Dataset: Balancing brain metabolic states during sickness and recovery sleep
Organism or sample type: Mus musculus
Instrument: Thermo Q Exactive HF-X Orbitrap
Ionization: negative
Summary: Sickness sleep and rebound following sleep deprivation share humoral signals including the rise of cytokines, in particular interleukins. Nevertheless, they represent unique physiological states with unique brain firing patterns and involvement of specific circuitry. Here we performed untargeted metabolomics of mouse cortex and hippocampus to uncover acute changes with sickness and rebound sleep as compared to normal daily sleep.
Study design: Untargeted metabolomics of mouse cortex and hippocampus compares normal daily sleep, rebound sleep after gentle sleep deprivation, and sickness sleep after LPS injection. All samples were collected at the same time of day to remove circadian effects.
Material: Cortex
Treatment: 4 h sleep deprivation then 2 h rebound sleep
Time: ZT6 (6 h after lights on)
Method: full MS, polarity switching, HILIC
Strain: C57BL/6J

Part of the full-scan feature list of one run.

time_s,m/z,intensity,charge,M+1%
79,277.1807,4.5e6,1,20
79,87.0451,3.7e6,-,-
79,270.2074,3.5e6,1,20
79,253.2174,2.5e6,1,20
79,89.0243,1.5e6,-,-
79,241.2172,1.5e6,1,16
79,255.2264,1.4e6,-,-
79,255.2408,1.2e6,-,-
79,299.2588,9.8e5,1,13
79,297.1480,5.5e5,-,-
79,255.2640,5.5e5,-,-
79,531.2728,4.6e5,-,-
79,309.2799,4.2e5,-,-
79,787.5332,3.2e5,-,-
79,507.2726,3.1e5,-,-
80,199.1702,4.9e6,1,13
80,93.0345,4.2e6,-,-
80,248.0800,3.2e6,2,30
80,790.5401,1.8e6,1,54
80,293.1757,1.7e6,-,-
80,774.5458,8.5e5,1,59
80,255.2667,7.8e5,-,-
80,748.5301,7.2e5,1,45
80,772.5296,7.1e5,1,57
80,269.2123,6.8e5,-,-
80,303.2774,6.4e5,-,-
80,237.1860,6.3e5,-,-
80,265.1396,6.1e5,-,-
80,722.5135,6.0e5,1,46
80,301.2171,5.3e5,-,-
80,267.2330,5.1e5,-,-
80,213.1859,5.1e5,-,-
80,726.5447,4.4e5,1,44
80,256.1919,4.3e5,-,-
80,295.2276,3.3e5,-,-
80,255.0881,3.2e5,-,-
80,249.0780,3.1e5,-,-
80,716.5233,3.0e5,-,-
82,762.5089,1.8e6,1,45
82,746.5137,1.8e6,1,53
82,766.5401,1.5e6,1,38
82,236.0961,7.3e5,-,-
82,788.5247,6.1e5,1,47
82,309.1700,5.5e5,-,-
82,750.5451,5.1e5,1,60
82,738.5086,4.9e5,1,39
82,271.2278,4.6e5,-,-
82,299.2017,3.5e5,-,-
82,742.5397,3.3e5,-,-
84,711.4234,1.2e6,1,65
84,77.2714,1.1e6,-,-
84,77.2722,7.1e5,-,-
84,241.0720,6.0e5,-,-
84,269.1392,4.7e5,-,-
84,77.3829,3.6e5,-,-
84,173.8586,3.2e5,-,-
84,185.1182,3.2e5,-,-
85,106.0409,2.3e6,-,-
85,171.1389,2.1e6,-,-
85,239.0595,9.1e5,-,-
85,697.2918,7.9e5,1,34
85,693.4123,7.3e5,1,51
85,655.4220,3.6e5,-,-
85,313.2383,3.5e5,-,-
85,459.0082,3.3e5,-,-
86,70.8169,4.2e6,-,-
86,283.2499,9.2e5,-,-
86,339.3266,6.7e5,1,28
86,731.4051,4.3e5,-,-
86,249.1496,3.5e5,-,-
86,846.5867,3.1e5,-,-
87,143.1076,3.9e6,-,-
87,165.0407,1.4e6,-,-
87,792.5406,5.4e5,-,-
87,221.0818,5.0e5,-,-
88,269.2485,2.2e6,1,23
88,311.2954,2.1e6,1,32
88,282.2731,1.7e6,-,-
88,205.1596,1.2e6,1,19
88,71.0677,1.0e6,-,-
88,223.0283,9.1e5,-,-
88,282.2687,9.0e5,-,-
88,71.0683,8.6e5,-,-
88,485.2802,8.1e5,1,31
88,568.2680,7.0e5,1,48
88,403.3062,4.2e5,-,-
88,870.5863,3.8e5,1,50
88,699.4976,3.6e5,-,-
88,673.4815,3.4e5,-,-
88,715.6100,3.0e5,-,-
89,70.8171,4.9e6,-,-
89,820.5721,3.4e6,1,50
89,401.2906,2.2e6,1,34
89,297.2433,2.1e6,1,23
89,842.5566,1.2e6,1,51
89,285.1259,1.1e6,-,-
89,186.1134,8.4e5,-,-
89,268.2644,8.1e5,-,-
89,336.3271,5.6e5,-,-
89,284.6580,5.6e5,-,-
89,373.2955,5.4e5,-,-
89,284.3057,5.3e5,-,-
89,281.8810,4.7e5,-,-
89,417.3220,4.1e5,-,-
89,163.0764,3.8e5,-,-
89,401.3269,3.6e5,-,-
89,297.2799,3.2e5,-,-
89,700.5291,3.1e5,-,-
91,121.0293,4.0e6,-,-
91,138.0195,3.2e6,-,-
91,283.2715,3.1e6,1,20
91,280.2648,2.8e6,1,21
91,344.2804,2.5e6,1,20
91,70.5709,2.3e6,-,-
91,70.5716,2.0e6,-,-
91,326.2699,1.4e6,1,19
91,457.1866,1.1e6,1,20
91,97.0294,9.3e5,-,-
91,145.0505,9.1e5,-,-
91,866.5560,8.7e5,1,70
91,310.3113,8.0e5,-,-
91,393.2775,7.4e5,-,-
91,219.1025,6.9e5,-,-
91,619.2888,5.8e5,-,-
91,155.1076,5.8e5,-,-
91,329.2695,5.8e5,-,-
91,189.0920,5.6e5,-,-
91,283.2428,5.4e5,-,-
91,127.0399,3.7e5,-,-
91,848.6023,3.2e5,-,-
91,141.0920,3.1e5,-,-
91,385.1785,3.0e5,-,-
92,133.0658,3.1e6,1,10
92,395.2436,9.2e5,-,-
92,310.2385,6.6e5,-,-
92,723.5961,4.9e5,1,64
92,818.5562,4.5e5,-,-
92,268.2283,4.1e5,-,-
92,191.0713,3.3e5,-,-
92,789.5769,3.2e5,-,-
93,298.2749,3.5e6,1,17
93,314.2699,1.5e6,1,28
93,283.2997,1.2e6,-,-
93,282.2875,1.2e6,-,-
94,312.2543,1.6e6,1,24
94,794.5561,3.9e5,-,-
94,278.1530,3.2e5,-,-
94,286.2743,3.0e5,-,-
95,301.1207,3.6e5,-,-
95,226.2176,3.5e5,-,-
95,240.1969,3.5e5,-,-
95,371.2800,3.0e5,-,-
96,226.1812,1.6e6,1,17
97,129.0920,2.7e6,-,-
97,185.0276,2.4e6,1,9
97,89.0244,1.4e6,-,-
97,282.3164,7.5e5,-,-
97,163.1128,5.7e5,-,-
97,330.2649,5.4e5,-,-
97,179.0560,4.3e5,-,-
97,255.2258,4.1e5,-,-
98,524.2781,4.8e6,1,33
98,93.0345,4.1e6,-,-
98,112.9855,4.0e6,-,-
98,143.1076,3.3e6,-,-
98,462.2990,1.7e6,1,26
98,500.2782,1.6e6,1,26
98,241.0846,1.2e6,-,-
98,283.3051,9.1e5,-,-
98,480.3093,8.2e5,1,34
98,212.1654,7.3e5,-,-
98,215.1105,6.6e5,-,-
98,99.0450,4.0e5,-,-
98,229.1556,3.7e5,-,-
98,528.3093,3.3e5,-,-
98,464.3142,3.2e5,-,-
99,138.0195,3.2e6,-,-
99,478.2937,2.0e6,1,24
99,166.9936,1.2e6,-,-
99,207.0120,8.0e5,-,-
99,283.2765,4.6e5,-,-
99,436.2830,4.2e5,-,-
99,198.1499,3.5e5,-,-
99,431.2285,3.2e5,-,-
101,228.1604,1.3e6,-,-
101,171.1026,1.2e6,-,-
101,159.0661,3.9e5,-,-
101,700.5021,3.1e5,-,-
103,357.2030,3.3e6,1,17
103,300.1814,2.6e6,1,15
103,452.2781,9.7e5,1,27
103,572.2185,7.7e5,1,26
103,483.1160,6.5e5,-,-
103,199.0069,6.2e5,-,-
103,91.0301,4.9e5,-,-
103,199.7694,4.6e5,3,33
103,213.9637,4.6e5,-,-
103,300.1576,3.9e5,2,53
103,112.0403,3.7e5,-,-
103,628.3260,3.7e5,1,44
104,138.0195,3.3e6,-,-
104,463.2831,4.2e5,-,-
104,490.2937,4.1e5,-,-
104,457.2361,3.7e5,-,-
104,315.1810,3.1e5,-,-
104,137.0242,3.1e5,-,-
105,582.3414,4.4e6,1,32
105,584.3575,1.2e6,1,34
105,461.2673,1.2e6,1,21
105,157.0869,1.0e6,-,-
105,437.2670,1.0e6,1,22
105,170.1185,9.5e5,-,-
105,202.1084,8.4e5,-,-
105,520.3407,7.3e5,1,26
105,604.3259,6.3e5,1,25
105,149.0606,5.5e5,-,-
105,252.1006,3.5e5,-,-
105,155.0713,3.1e5,-,-
106,254.1162,2.4e6,1,9
106,174.0406,2.2e6,-,-
106,494.3251,1.9e6,1,28
106,131.0712,1.7e6,-,-
106,464.2780,1.2e6,1,20
106,83.0250,1.1e6,-,-
106,206.0821,7.0e5,-,-
106,171.0120,6.4e5,-,-
106,152.9957,4.9e5,-,-
106,433.2357,4.1e5,-,-
106,580.3257,4.0e5,-,-
106,187.0610,3.1e5,-,-
107,237.1244,4.8e6,1,12
107,214.1448,1.4e6,-,-
107,164.9779,1.0e6,-,-
107,172.0978,7.9e5,-,-
107,468.2490,4.8e5,-,-
107,180.0192,4.6e5,-,-
107,159.0297,4.4e5,-,-
107,156.1028,3.9e5,-,-
107,165.0556,3.7e5,-,-
108,101.0607,4.7e6,-,-
108,87.0451,4.4e6,-,-
108,106.0409,3.3e6,1,6
108,133.0059,1.5e6,-,-
108,163.0165,1.3e6,-,-
108,222.0263,1.2e6,-,-
108,78.9590,1.1e6,-,-
108,135.0450,1.0e6,-,-
108,172.1342,8.5e5,-,-
108,236.1056,7.1e5,-,-
108,163.0624,4.8e5,-,-
108,225.1859,4.5e5,-,-
108,231.0872,3.8e5,-,-
108,297.1342,3.6e5,-,-
108,134.0359,3.3e5,-,-
108,159.1025,3.3e5,-,-
108,120.0566,3.3e5,-,-
108,245.1028,3.1e5,-,-
108,92.0254,3.0e5,-,-
109,121.0294,4.3e6,-,-
109,85.0294,2.9e6,-,-
109,103.0400,1.8e6,-,-
109,123.0215,1.6e6,-,-
109,107.0362,1.6e6,-,-
109,123.0563,1.5e6,-,-
109,186.1134,1.4e6,-,-
109,109.0406,1.1e6,-,-
109,469.1004,1.0e6,-,-
109,132.0566,8.3e5,-,-
109,208.0648,7.1e5,-,-
109,121.0518,6.9e5,-,-
109,201.1131,6.9e5,-,-
109,137.0355,6.0e5,-,-
109,130.0508,5.6e5,-,-
109,136.0514,5.3e5,-,-
109,156.0665,5.2e5,-,-
109,148.0515,4.7e5,-,-
109,143.0348,4.4e5,-,-
109,483.2483,4.3e5,-,-
109,122.0358,4.0e5,-,-
109,173.0453,3.9e5,-,-
109,145.0519,3.8e5,-,-
109,158.0821,3.8e5,-,-
109,170.0822,3.7e5,-,-
109,226.1084,3.4e5,-,-
109,125.0355,3.4e5,-,-
109,306.0763,3.3e5,-,-
109,215.0923,3.2e5,-,-
109,82.0410,3.1e5,-,-
109,108.0206,3.0e5,-,-
109,157.0504,3.0e5,-,-
111,179.0113,2.0e6,-,-
111,102.0559,9.3e5,-,-
111,87.0087,8.5e5,-,-
111,150.0040,7.2e5,-,-
111,244.1188,6.7e5,-,-
111,202.0386,4.5e5,-,-
112,187.0974,7.6e5,-,-
112,237.0914,7.4e5,-,-
112,146.0457,3.3e5,-,-
113,89.0243,4.7e6,-,-
113,123.0215,3.5e6,1,3
113,138.0195,3.4e6,-,-
113,169.0981,3.3e6,1,8
113,96.9695,2.4e6,-,-
113,188.0927,1.8e6,1,8
113,86.9746,6.0e5,-,-
114,170.9967,1.4e6,-,-
114,156.9459,1.4e6,-,-
114,84.0090,1.2e6,-,-
114,102.0559,1.1e6,-,-
114,171.0661,7.2e5,-,-
114,234.9233,6.5e5,-,-
114,147.0297,4.4e5,-,-
114,189.0766,3.6e5,-,-
114,140.0716,3.5e5,-,-
114,139.0164,3.3e5,-,-
115,75.0086,1.6e6,-,-
115,242.1033,5.7e5,1,14
116,168.0499,7.8e5,-,-
116,377.1419,5.3e5,1,15
116,116.9284,4.8e5,-,-
116,90.0276,4.7e5,-,-
120,150.0039,5.0e5,-,-
120,172.9576,4.8e5,-,-
122,121.0292,3.3e6,-,-
123,101.0606,4.4e6,-,-
123,73.0294,2.8e6,-,-
130,820.5716,6.7e5,1,41
130,105.0556,5.8e5,-,-
130,107.9340,3.4e5,-,-
132,157.1231,4.3e6,-,-
132,143.1075,3.2e6,-,-
132,182.9639,1.2e6,-,-
132,123.9018,7.5e5,-,-
132,108.9960,3.4e5,-,-
132,194.8683,3.3e5,-,-
133,84.0090,2.3e6,-,-
133,151.0399,8.2e5,-,-
133,75.0208,8.2e5,-,-
133,116.9343,5.8e5,-,-
133,196.8666,3.4e5,-,-
134,109.0405,1.2e6,-,-
134,114.9361,1.1e6,-,-
134,163.0619,5.0e5,-,-
135,73.0295,2.8e6,-,-
136,138.0194,3.8e6,-,-
137,101.0606,4.3e6,-,-
137,157.1231,4.2e6,-,-
137,219.1752,3.6e6,-,-
139,87.0450,3.6e6,-,-
141,93.0344,4.5e6,-,-
141,242.0069,3.0e5,-,-
145,75.0100,4.3e6,1,4
145,75.0141,3.8e6,1,5
145,75.0037,3.3e6,-,-
145,138.0194,3.2e6,-,-
145,75.0123,1.2e6,-,-
145,75.0211,6.9e5,-,-
145,135.9708,4.0e5,-,-
146,75.0138,4.7e6,1,4
146,75.0028,1.4e6,-,-
146,74.9969,6.8e5,-,-
146,129.0191,4.4e5,-,-
148,143.1075,3.3e6,-,-
148,129.0919,2.5e6,-,-
148,121.0405,1.9e6,-,-
150,91.0300,6.4e5,-,-
151,89.0244,4.8e6,-,-
151,157.1232,3.9e6,-,-
151,143.1076,3.2e6,-,-
151,73.0295,2.9e6,-,-
151,92.0253,4.2e5,-,-
151,241.2171,3.8e5,1,21
152,121.0293,4.2e6,-,-
152,138.0195,3.1e6,-,-
152,106.0409,2.6e6,-,-
153,75.0140,2.8e6,-,-
153,174.0406,2.1e6,-,-
153,124.9912,4.9e5,-,-
154,75.0100,2.0e6,-,-
155,75.0140,2.2e6,-,-
157,133.0517,1.2e6,-,-
157,76.9879,1.0e6,-,-
157,138.0671,6.5e5,-,-
158,83.0250,3.8e6,-,-
158,143.1076,2.9e6,-,-
158,147.0675,6.8e5,-,-
158,115.0035,5.8e5,-,-
158,150.0040,4.2e5,-,-
158,100.0403,3.8e5,-,-
159,76.9699,4.6e5,-,-
160,116.9284,8.8e5,-,-
160,130.9440,5.0e5,-,-
160,115.9206,5.0e5,-,-
161,75.0135,4.5e5,-,-
162,106.0320,3.2e5,-,-
164,87.0087,2.0e6,-,-
166,121.0406,4.3e6,-,-
166,82.0410,2.4e6,-,-
166,133.0518,1.7e6,-,-
